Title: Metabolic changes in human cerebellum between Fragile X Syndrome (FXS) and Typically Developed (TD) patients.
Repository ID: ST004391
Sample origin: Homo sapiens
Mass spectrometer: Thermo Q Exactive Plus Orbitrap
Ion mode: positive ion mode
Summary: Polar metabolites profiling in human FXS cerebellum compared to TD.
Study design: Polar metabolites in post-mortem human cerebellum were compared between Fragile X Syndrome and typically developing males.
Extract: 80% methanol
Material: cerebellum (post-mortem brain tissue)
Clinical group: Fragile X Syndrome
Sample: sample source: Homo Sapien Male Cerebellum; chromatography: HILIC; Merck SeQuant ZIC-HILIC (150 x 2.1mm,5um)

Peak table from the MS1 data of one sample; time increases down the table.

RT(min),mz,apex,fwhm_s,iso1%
8.34,251.036,9.1e4,9,-
8.34,222.968,5.7e4,13,-
8.34,163.978,4.8e4,15,-
8.34,204.098,4.6e4,15,-
8.34,265.990,4.2e4,15,-
8.36,272.171,1.6e5,13,-
8.36,244.165,1.3e5,13,-
8.36,147.058,1.2e5,7,-
8.36,398.033,8.7e4,7,-
8.36,190.119,7.6e4,10,-
8.36,133.134,5.5e4,42,-
8.36,171.079,5.4e4,15,-
8.36,332.561,4.4e4,12,-
8.36,114.980,3.4e4,25,-
8.36,329.008,3.3e4,12,-
8.36,231.111,2.7e4,22,-
8.38,263.994,8.8e4,17,-
8.38,185.960,8.4e4,17,-
8.38,220.082,7.6e4,15,-
8.38,158.992,4.0e4,29,-
8.38,199.996,3.2e4,33,-
8.38,244.190,3.0e4,29,-
8.38,212.165,2.6e4,15,-
8.41,182.165,4.8e4,51,-
8.41,461.138,3.8e4,9,-
8.41,120.102,3.2e4,20,-
8.41,180.138,2.2e4,16,-
8.43,333.169,1.7e5,20,-
8.43,576.193,1.3e5,10,21
8.43,445.164,5.5e4,12,-
8.43,207.014,4.5e4,12,-
8.43,167.154,4.0e4,26,-
8.43,358.233,3.1e4,31,-
8.43,307.948,3.0e4,15,-
8.43,230.248,2.9e4,18,-
8.43,114.105,2.7e4,28,-
8.43,96.064,2.2e4,9,-
8.46,134.081,4.8e4,20,-
8.46,128.107,4.0e4,31,-
8.46,186.017,3.5e4,13,-
